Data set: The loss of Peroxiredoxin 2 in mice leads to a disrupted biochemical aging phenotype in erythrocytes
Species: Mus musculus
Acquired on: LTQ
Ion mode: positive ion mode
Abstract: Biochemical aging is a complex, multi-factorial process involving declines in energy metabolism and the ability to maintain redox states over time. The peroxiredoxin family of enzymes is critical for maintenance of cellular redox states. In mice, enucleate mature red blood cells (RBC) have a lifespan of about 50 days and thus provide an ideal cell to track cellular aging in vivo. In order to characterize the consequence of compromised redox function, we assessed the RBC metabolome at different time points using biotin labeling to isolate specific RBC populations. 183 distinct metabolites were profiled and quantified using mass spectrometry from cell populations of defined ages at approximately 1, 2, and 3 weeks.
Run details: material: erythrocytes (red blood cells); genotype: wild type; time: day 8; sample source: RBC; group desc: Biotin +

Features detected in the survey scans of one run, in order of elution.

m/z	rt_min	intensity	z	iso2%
550.0	4.69	4.3e4	-	-
541.2	4.69	3.0e4	-	-
552.0	4.69	2.0e4	-	-
339.2	4.69	1.5e4	-	-
559.9	4.70	3.9e4	-	-
146.1	4.70	1.7e4	-	-
678.8	4.70	1.5e4	1	-
404.1	4.70	1.3e4	-	-
687.0	4.70	1.1e4	-	-
694.0	4.71	5.6e4	-	-
315.1	4.71	4.5e4	-	-
545.1	4.71	2.2e4	-	-
556.2	4.71	1.2e4	-	-
689.8	4.71	1.1e4	-	-
319.0	4.71	1.1e4	-	-
129.1	4.71	6.8e4	-	-
568.7	4.71	6.0e4	1	24
559.1	4.71	5.8e4	-	-
705.1	4.71	5.7e4	1	-
567.7	4.71	5.6e4	-	-
700.9	4.71	1.9e4	-	-
564.5	4.71	1.6e4	-	-
566.4	4.71	1.6e4	-	-
263.2	4.71	1.4e4	-	-
156.2	4.71	1.2e4	-	-
342.3	4.71	1.2e4	-	-
658.2	4.71	1.1e4	-	-
565.4	4.71	1.0e4	-	-
394.4	4.72	6.2e4	-	-
548.2	4.72	5.4e4	1	-
716.1	4.72	4.7e4	1	-
578.4	4.72	4.7e4	1	-
573.4	4.72	4.0e4	-	-
711.8	4.72	2.8e4	-	-
571.7	4.72	1.7e4	-	-
575.3	4.72	1.7e4	-	-
392.8	4.72	1.3e4	-	-
563.2	4.72	1.1e4	-	-
440.1	4.73	7.8e4	1	13
727.2	4.73	7.6e4	1	-
